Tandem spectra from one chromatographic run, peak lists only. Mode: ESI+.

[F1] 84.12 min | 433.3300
Strong, >33%: 127.0932, 141.1094, 275.1695, 289.1709, 321.0278, 323.0292, 415.2968, 416.3500. Medium, 8-33%: 85.0421, 154.1064, 293.2691, 307.2297, 345.1168, 349.0092, 373.1064, 375.2066, 397.3443, 424.9041.

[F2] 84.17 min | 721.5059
Strong, >33%: 595.4230, 636.2954, 663.5282, 703.4686, 704.5538. Medium, 8-33%: 397.3082, 533.2792, 597.7126, 602.4630, 603.6990, 618.1969, 623.6047, 625.3036, 637.1548, 661.0905, 662.4846, 678.6333, 686.4846.

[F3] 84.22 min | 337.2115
Strong, >33%: 277.2847, 319.2518. Medium, 8-33%: 238.2785, 263.2646, 267.3260, 279.2684. Weak, <8%: 105.0860, 179.0945, 181.1796, 187.0984, 193.2326, 231.2343, 237.2166, 241.1806, 251.9497, 253.0139, 255.2444, 293.2650.

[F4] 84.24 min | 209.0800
Strong, >33%: 149.0484, 167.0491, 191.0470. Medium, 8-33%: 152.1106. Weak, <8%: 135.1270, 151.1766, 153.0425, 167.9217, 189.9383, 192.0966.

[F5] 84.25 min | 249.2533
Strong, >33%: 118.1225, 132.1380. Weak, <8%: 192.1379.

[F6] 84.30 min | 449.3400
Strong, >33%: 389.1862, 431.3377, 432.2690. Medium, 8-33%: 290.1079, 291.2102, 350.2477, 361.2447, 364.0568, 365.1537, 390.0752, 391.1472, 405.0805, 413.2305, 433.1860. Weak, <8%: 308.2721, 309.2187, 346.2825, 407.2290.

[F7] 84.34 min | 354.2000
Strong, >33%: 103.0510, 118.0729, 175.0448, 337.2136. Weak, <8%: 294.2339, 335.3320, 336.3089.

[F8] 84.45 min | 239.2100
Strong, >33%: 182.1566, 221.2183, 222.1868. Medium, 8-33%: 124.0682, 138.1063, 139.1044, 164.1377, 166.1866, 167.1761, 179.0824, 196.1232, 197.0488. Weak, <8%: 125.1125, 140.1116, 178.1281, 181.1141, 182.8039, 195.0685.

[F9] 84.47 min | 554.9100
Strong, >33%: 537.7272. Medium, 8-33%: 470.1274, 495.2737, 536.6516. Weak, <8%: 296.3285, 313.1745, 314.2427, 441.2857, 454.3629, 468.6635, 493.2947, 494.2383, 496.3380, 497.2948, 511.1011, 519.7134, 535.9148, 538.4084.

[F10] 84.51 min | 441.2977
Strong, >33%: 315.2928, 357.2401, 381.2854, 383.2713, 399.2751, 423.3359, 424.3274. Medium, 8-33%: 111.0833, 185.1242, 213.1375, 239.2041, 269.2198, 283.1828, 289.2168, 313.3707, 356.0475, 380.4229. Weak, <8%: 269.8748.

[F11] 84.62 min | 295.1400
Strong, >33%: 238.1810, 277.2908, 278.3245. Medium, 8-33%: 140.0893, 180.2290, 196.1517, 235.1837, 237.0566. Weak, <8%: 138.1461, 139.1393, 182.2064, 192.0888, 193.8177, 195.2016, 239.1379, 251.2054, 252.2404, 253.2281.

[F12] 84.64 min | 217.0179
Strong, >33%: 157.0660, 175.8796, 199.1255. Medium, 8-33%: 155.1213, 158.0476, 173.1099. Weak, <8%: 121.0598, 125.0979, 127.8903, 140.1565, 142.1260, 143.1719, 147.1435, 165.2009, 181.9087, 200.0328, 202.0632.

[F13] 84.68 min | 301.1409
Strong, >33%: 301.1454. Medium, 8-33%: 283.2474. Weak, <8%: 171.0938, 202.2289, 211.2451, 227.1900, 229.2401, 240.2400, 241.1453, 243.1453, 244.2542, 245.1398, 246.1284, 255.1671, 258.9244, 259.8770, 273.1656, 284.2213.

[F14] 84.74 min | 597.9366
Strong, >33%: 513.1647, 537.9314, 539.5568, 579.5944, 580.5005, 581.5757. Medium, 8-33%: 343.2402, 392.3911, 427.9789, 467.4868, 470.4193, 520.3256, 535.2451, 554.2626, 562.3549, 563.4155, 582.3451, 589.3182.

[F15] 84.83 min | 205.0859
Strong, >33%: 148.9258, 163.1217. Medium, 8-33%: 164.0751, 188.2094. Weak, <8%: 63.0808, 107.0292, 111.0898, 129.1023, 135.1275, 137.1797, 144.9997, 162.1782, 178.1167.

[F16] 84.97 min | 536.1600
Strong, >33%: 149.0446, 281.0506, 299.0612, 415.0357, 417.8563, 476.8694. Medium, 8-33%: 167.0550, 221.0840, 302.9080, 320.9187, 322.9143, 344.9759, 358.8432, 359.0277, 434.8592, 451.8621, 476.7581. Weak, <8%: 223.0632.

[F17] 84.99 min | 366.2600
Strong, >33%: 154.1207, 268.2980, 280.8999, 309.0096. Medium, 8-33%: 104.9511, 132.1373.

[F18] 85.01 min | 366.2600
Strong, >33%: 306.1291, 309.1210, 348.2350, 349.2997. Medium, 8-33%: 154.1936, 169.9240, 235.2593, 250.1831, 263.2523, 284.1347, 304.1938, 307.3320, 308.2718, 321.2936, 322.3333, 324.1669, 331.3233, 350.2358.

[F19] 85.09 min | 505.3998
Strong, >33%: 487.4654, 496.9088. Medium, 8-33%: 359.2968, 389.1451, 445.4091, 446.2589, 447.2080, 448.2947, 462.2346, 488.4179. Weak, <8%: 174.1936, 335.0169, 343.2041, 377.2869, 420.0499, 421.1421, 460.3185, 489.2188.

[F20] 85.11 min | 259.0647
Strong, >33%: 162.0770, 185.1778, 199.1765, 202.1833, 241.1992. Medium, 8-33%: 175.0772, 198.1944, 200.0565, 201.2567, 203.1762, 217.0133, 218.1222, 229.0762, 231.2383, 240.1948, 242.1145. Weak, <8%: 90.1265, 140.1495.

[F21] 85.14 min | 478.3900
Strong, >33%: 419.8516. Medium, 8-33%: 304.9035, 322.9140, 360.8382, 418.8556. Weak, <8%: 263.9005, 281.9103, 437.8614.

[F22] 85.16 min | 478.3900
Strong, >33%: 360.8618, 418.1138, 419.1224, 419.8559, 459.6780, 460.3875, 461.3262. Medium, 8-33%: 357.2211, 359.8877, 393.1669, 394.0277, 406.2631, 417.1270, 420.7630, 434.1970, 436.2242, 437.0247, 462.0686.

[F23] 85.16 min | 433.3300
Strong, >33%: 98.9840. Medium, 8-33%: 149.0225, 208.9521, 210.9495. Weak, <8%: 105.8676, 109.1017, 113.9050, 132.1164, 154.1206, 202.7874, 247.7861, 335.1268, 356.9277, 392.8482, 433.3362.

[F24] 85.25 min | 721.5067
Strong, >33%: 595.4691, 597.4281, 635.9716, 661.6603, 685.6150, 703.6613, 704.6915, 705.5983. Medium, 8-33%: 345.2831, 533.3683, 537.7710, 596.3405, 636.6267, 660.6353, 662.6217, 663.8771, 678.0485, 679.5840.

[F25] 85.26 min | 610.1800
Strong, >33%: 355.0693. Medium, 8-33%: 149.0445, 221.0839, 239.0943, 281.0504, 285.0090, 299.0609, 415.0351. Weak, <8%: 167.0551, 296.3304, 297.3333, 344.9768, 353.3973, 400.9841, 418.9943, 489.0549, 591.6615.

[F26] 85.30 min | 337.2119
Strong, >33%: 277.2735, 319.3572. Medium, 8-33%: 125.1314, 179.0738, 181.2223, 253.0662, 279.2831, 280.1827, 293.1839, 295.2908, 320.1902. Weak, <8%: 207.0577, 209.1644, 235.2647, 239.1450, 249.1617, 275.2863, 291.2859.

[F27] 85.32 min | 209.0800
Strong, >33%: 149.0569, 166.9543, 191.0845. Medium, 8-33%: 152.1347. Weak, <8%: 111.0912, 112.1245, 124.1021, 125.0621, 135.1185, 151.0745, 168.0120, 181.1015, 190.1674, 192.1618.

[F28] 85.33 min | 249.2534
Strong, >33%: 118.1225, 132.1381. Weak, <8%: 192.1380.

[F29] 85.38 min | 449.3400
Strong, >33%: 291.1798, 389.2350, 391.1494, 431.4181, 432.2767. Medium, 8-33%: 141.0547, 288.9749, 290.1440, 308.2286, 309.2315, 332.1465, 343.1987, 361.2294, 364.0689, 365.2534, 375.2773, 392.1381, 433.1535.

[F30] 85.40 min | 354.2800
Strong, >33%: 103.0718, 118.1024, 175.0687. Medium, 8-33%: 337.2641.

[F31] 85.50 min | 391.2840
Strong, >33%: 113.0796, 148.9794, 279.1509. Medium, 8-33%: 71.0983, 166.9818, 261.0423. Weak, <8%: 373.3108.

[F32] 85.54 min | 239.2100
Strong, >33%: 182.1551, 221.1939, 222.1708. Medium, 8-33%: 124.1032, 138.1028, 139.1065, 164.1642, 166.1561, 167.1476, 179.0516, 196.1469, 197.0480. Weak, <8%: 125.0753, 140.0603, 178.1962, 181.2035, 182.8213, 195.1508.

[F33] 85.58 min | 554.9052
Strong, >33%: 537.7618. Medium, 8-33%: 470.2404, 494.3521, 495.1511, 497.1703, 536.6827, 538.5947. Weak, <8%: 313.1569, 314.2273, 315.2454, 421.6736, 451.1654, 469.5163, 477.3763, 481.4442, 511.4205, 523.3933, 546.3664.

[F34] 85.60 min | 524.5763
Strong, >33%: 506.5955, 507.5578. Medium, 8-33%: 268.2549, 296.3156, 440.0886, 464.1820, 482.2856. Weak, <8%: 240.2197, 419.9318, 421.2106, 439.0087, 465.1443, 466.0840, 467.1327, 489.4746, 508.4509, 515.7308, 516.4508.

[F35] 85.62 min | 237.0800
Strong, >33%: 116.9680, 195.0359. Medium, 8-33%: 237.0828. Weak, <8%: 134.9785.

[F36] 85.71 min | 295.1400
Strong, >33%: 238.2287, 277.2296, 278.2638. Medium, 8-33%: 196.1822, 220.2126, 235.1692, 237.1635. Weak, <8%: 100.1282, 141.1338, 179.1368, 182.1992, 183.1966, 195.1067, 236.2866, 239.0891, 249.2390, 253.1874, 259.2036.

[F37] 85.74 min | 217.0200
Strong, >33%: 157.1264, 175.8944. Medium, 8-33%: 155.0813, 158.0642, 173.1522, 174.0020, 175.0134, 198.2468, 199.1184, 200.1180. Weak, <8%: 125.0681, 135.1301, 141.0751, 142.1222, 156.1218, 159.1588, 183.1290, 185.1721.

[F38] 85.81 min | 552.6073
Strong, >33%: 534.7048, 535.7053. Medium, 8-33%: 297.3210, 313.1891, 493.2087. Weak, <8%: 419.8561, 467.0221, 495.2395, 496.3771.

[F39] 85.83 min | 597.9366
Strong, >33%: 513.2748, 538.1493, 579.5602, 580.4866, 581.4520. Medium, 8-33%: 255.1939, 442.3208, 496.4831, 512.2348, 522.9799, 535.4291, 537.3218, 540.1015, 541.5690, 554.1170, 554.7915, 562.5797, 574.4670.

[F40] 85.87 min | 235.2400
Strong, >33%: 118.1447. Medium, 8-33%: 138.1579, 178.1790, 192.9744. Weak, <8%: 132.1718, 136.0585, 175.1319, 217.1685.

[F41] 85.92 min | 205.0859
Strong, >33%: 149.0209, 163.0827, 187.1049. Medium, 8-33%: 97.1094, 104.0862, 105.1341, 121.1146, 147.0062, 163.9722, 177.2046, 188.1845. Weak, <8%: 95.0231, 114.1082, 118.0848, 136.1650, 137.1642, 157.0109, 169.1236.

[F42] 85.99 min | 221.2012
Strong, >33%: 124.1517, 138.0988, 164.1466, 178.1109, 203.0600. Medium, 8-33%: 118.0420, 136.0864, 147.1044, 162.1198, 165.0911, 175.1486, 179.0563, 180.0278, 204.1795. Weak, <8%: 136.9867, 139.0616, 150.1751, 163.1335.

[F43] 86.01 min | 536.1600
Strong, >33%: 299.0612, 417.8564, 476.8696. Medium, 8-33%: 149.0446, 281.0507, 320.9188, 358.8429, 415.0359, 434.8593, 451.8621, 476.7582. Weak, <8%: 167.0551, 302.9083, 322.9141, 344.9759, 359.0276, 433.8517, 503.1069.

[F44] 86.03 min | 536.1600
Strong, >33%: 503.1131, 519.1552. Medium, 8-33%: 281.0762, 476.9254. Weak, <8%: 417.8719, 475.8504, 478.0617, 517.7869.

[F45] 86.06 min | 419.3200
Strong, >33%: 360.8385. Medium, 8-33%: 149.0231. Weak, <8%: 335.8300, 359.8300, 377.8415, 378.8495.

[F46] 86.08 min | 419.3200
Strong, >33%: 127.1116, 275.1643. Medium, 8-33%: 85.0981, 149.1045, 293.2045, 359.1869, 361.1429, 401.4179. Weak, <8%: 71.0972, 140.1499, 333.8521, 360.1436, 362.0214, 377.0808, 383.3306, 400.7697, 402.3342.

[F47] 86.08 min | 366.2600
Strong, >33%: 106.8878, 132.1376, 154.1198, 222.9041, 226.2142, 268.3005, 309.0085, 316.8377, 321.9277. Medium, 8-33%: 163.9407, 200.8395, 217.0772, 220.1796.

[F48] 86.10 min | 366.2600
Strong, >33%: 306.1101, 307.1316, 308.2675, 309.0572, 348.3295, 366.2637. Medium, 8-33%: 267.2151, 269.1382, 281.0568, 281.8589, 285.1331, 303.2311, 304.1015, 310.3522, 323.1789, 330.3255, 331.3745, 349.3265.

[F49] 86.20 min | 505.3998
Strong, >33%: 447.4139, 487.4839. Medium, 8-33%: 174.1803, 281.1613, 283.1822, 332.2476, 355.0925, 418.1223, 420.2719, 421.0685, 445.2686, 461.4733, 462.2110, 463.2760, 488.5197, 497.0586. Weak, <8%: 343.1096, 423.0603.

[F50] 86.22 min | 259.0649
Strong, >33%: 162.0849, 185.0816, 199.1844, 200.1729, 202.1142, 229.1980, 241.1242. Medium, 8-33%: 98.1113, 149.1253, 180.1794, 201.0506, 203.0438, 215.1254, 216.2364, 217.1623, 231.2651, 242.1899. Weak, <8%: 125.1354.

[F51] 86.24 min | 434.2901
Strong, >33%: 322.9422, 376.1842, 377.2464, 399.3984, 416.3068, 417.2281. Medium, 8-33%: 127.0419, 156.1528, 162.0875, 275.2328, 276.2058, 289.2262, 290.2021, 320.9506, 324.7289, 349.2663, 374.1956, 414.1305.

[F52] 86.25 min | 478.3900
Strong, >33%: 322.9141, 360.8382, 419.8517. Medium, 8-33%: 263.9008, 281.9116, 304.9037, 418.8552. Weak, <8%: 359.8355, 437.8621.

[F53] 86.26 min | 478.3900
Strong, >33%: 360.9218, 392.9610, 419.4862, 420.4344, 460.4089, 461.4685. Medium, 8-33%: 347.1154, 349.1920, 357.2762, 391.2520, 394.0074, 405.2158, 406.9913, 436.9062, 437.6770, 443.0830, 459.7555, 470.1082.

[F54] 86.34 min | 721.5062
Strong, >33%: 595.4340, 661.2869, 663.5321, 702.7535, 703.6385, 704.5376, 705.4937. Medium, 8-33%: 184.1348, 465.4701, 561.5835, 573.6853, 601.6089, 621.8676, 636.0977, 636.9611, 677.2517, 678.8390, 685.0793.

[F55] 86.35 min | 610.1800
Strong, >33%: 355.0695. Medium, 8-33%: 149.0446, 221.0840, 239.0946, 281.0506, 285.0091, 299.0611, 400.9841, 415.0354, 418.9951, 591.6630. Weak, <8%: 167.0550, 296.3307, 297.3338, 344.9761, 352.3923, 353.3963, 592.6655.

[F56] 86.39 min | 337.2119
Strong, >33%: 319.3048. Medium, 8-33%: 179.0721, 239.1660, 253.0612, 277.1928, 279.2568, 280.2575, 295.3204, 309.2115, 320.1770. Weak, <8%: 165.1674, 180.2281, 193.1846, 221.2609, 251.7428, 265.2220, 293.1650, 296.7818.

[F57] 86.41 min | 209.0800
Strong, >33%: 148.9922, 166.9112, 191.0255. Medium, 8-33%: 152.0435. Weak, <8%: 110.1024, 111.0959, 112.1393, 126.0244, 135.1092, 137.0778, 150.0840, 153.1267, 167.8574, 191.9002.

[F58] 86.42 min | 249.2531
Strong, >33%: 118.1225, 132.1380. Weak, <8%: 192.1376.

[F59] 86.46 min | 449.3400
Strong, >33%: 389.3756, 391.2695, 431.3556. Medium, 8-33%: 142.1442, 290.2351, 291.2174, 307.2495, 309.2600, 332.0397, 349.6548, 365.1266, 388.6980, 390.3737, 407.1839, 420.3467, 432.4032, 433.1988. Weak, <8%: 375.0881.

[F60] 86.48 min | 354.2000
Strong, >33%: 103.0775, 118.1192, 175.0593, 337.2643. Weak, <8%: 175.8506, 294.2946.

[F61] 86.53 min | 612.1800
Strong, >33%: 355.0694, 356.0696, 357.0671. Medium, 8-33%: 149.0446, 221.0838, 223.0802, 239.0942, 281.0506, 285.0090, 286.0101, 287.0060, 299.0607, 301.0583, 402.9842, 417.0355, 420.9947. Weak, <8%: 241.0920, 300.0610.

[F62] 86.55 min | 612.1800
Strong, >33%: 355.0968, 357.0730. Medium, 8-33%: 356.0883, 373.0589, 527.2408, 579.2339, 594.5578, 595.3185. Weak, <8%: 221.1059, 223.1843, 268.0504, 281.1586, 283.1675, 358.0372, 552.1559, 553.0850, 554.1422, 593.7631.

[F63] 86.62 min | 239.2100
Strong, >33%: 182.1417, 221.1624, 222.1142. Medium, 8-33%: 124.0981, 138.1150, 139.0998, 164.1195, 166.1551, 167.1347, 179.0378, 196.1184, 197.0210. Weak, <8%: 125.0906, 140.0915, 178.1700, 180.1896, 181.1100, 195.0057.

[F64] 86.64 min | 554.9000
Strong, >33%: 537.4149, 538.0837. Medium, 8-33%: 470.3292, 536.6758. Weak, <8%: 255.2015, 298.2977, 314.2725, 452.4900, 467.4289, 469.5313, 481.3220, 494.4296, 495.2590, 497.3065, 498.4032, 505.5103, 510.4530, 512.1351.

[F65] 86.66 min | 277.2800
Strong, >33%: 132.1138, 146.1430. Medium, 8-33%: 259.2357. Weak, <8%: 132.8773, 178.2216, 217.2003, 218.2318, 219.1714, 220.1877, 221.2190, 231.1247, 235.2755, 249.1954.

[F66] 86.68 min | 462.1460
Strong, >33%: 445.1686. Medium, 8-33%: 444.5357. Weak, <8%: 290.1196, 304.3307, 307.3150, 377.1531, 386.3294, 402.2284, 404.3665, 405.4839, 426.4347, 427.2628, 443.4979, 445.9711.

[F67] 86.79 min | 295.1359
Strong, >33%: 238.1814, 277.2062, 278.2240. Medium, 8-33%: 140.1285, 180.1278, 181.1257, 196.2336, 237.1930. Weak, <8%: 138.1780, 178.1451, 182.2330, 183.1866, 195.1714, 220.2338, 236.2208, 239.1605, 252.2256, 253.1676.

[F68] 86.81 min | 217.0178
Strong, >33%: 157.0560, 175.9816, 199.1287. Medium, 8-33%: 155.0675, 156.0948, 158.0014, 173.1596, 175.1328, 198.2204. Weak, <8%: 88.0500, 128.1478, 130.1653, 158.9978, 162.0195, 171.0005, 185.0597, 189.1732, 200.1772.

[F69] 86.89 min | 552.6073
Strong, >33%: 296.3270, 534.6264, 535.6079. Medium, 8-33%: 297.3565, 313.1729, 419.8006, 492.1269, 493.2250, 496.4129. Weak, <8%: 300.3639, 448.9918, 494.1595, 495.3325.

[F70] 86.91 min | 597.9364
Strong, >33%: 512.8411, 513.4523, 537.8228, 538.6096, 579.5290, 580.5422, 581.4628. Medium, 8-33%: 255.2435, 297.7917, 370.2483, 409.4622, 436.1909, 487.4914, 509.5050, 526.0189, 555.2512, 562.3396, 563.4536.

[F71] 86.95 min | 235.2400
Strong, >33%: 118.0917. Medium, 8-33%: 138.1146, 178.1209, 192.9664. Weak, <8%: 132.1354, 175.0749, 217.2345, 218.0850.

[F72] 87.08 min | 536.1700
Strong, >33%: 281.0508, 299.0614, 415.0363, 417.8566, 476.8698. Medium, 8-33%: 149.0447, 167.0553, 320.9189, 359.0282, 451.8624, 476.7587. Weak, <8%: 223.0635, 302.9085, 322.9145, 344.9763, 358.8432, 434.8595, 503.1073.

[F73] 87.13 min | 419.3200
Strong, >33%: 360.8384. Medium, 8-33%: 149.0231. Weak, <8%: 335.8318, 359.8352, 378.8506.

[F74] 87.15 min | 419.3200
Strong, >33%: 127.0707, 275.1264. Medium, 8-33%: 149.0649, 293.1684, 359.2366, 360.9073, 401.3204. Weak, <8%: 71.0796, 272.9439, 289.2702, 335.0462, 337.3271, 360.1967, 362.0952, 377.1648, 383.3353, 402.3125.

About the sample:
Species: Homo sapiens
Acquired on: LTQ Orbitrap Velos
Sample: material: primary human airway epithelial cells; extract: MPLEx chloroform/methanol, organic phase; treatment: icMERS-CoV infection; time: 0 h; method: lipidomics, positive mode, LTQ Orbitrap Velos, HSS T3 column
Dataset: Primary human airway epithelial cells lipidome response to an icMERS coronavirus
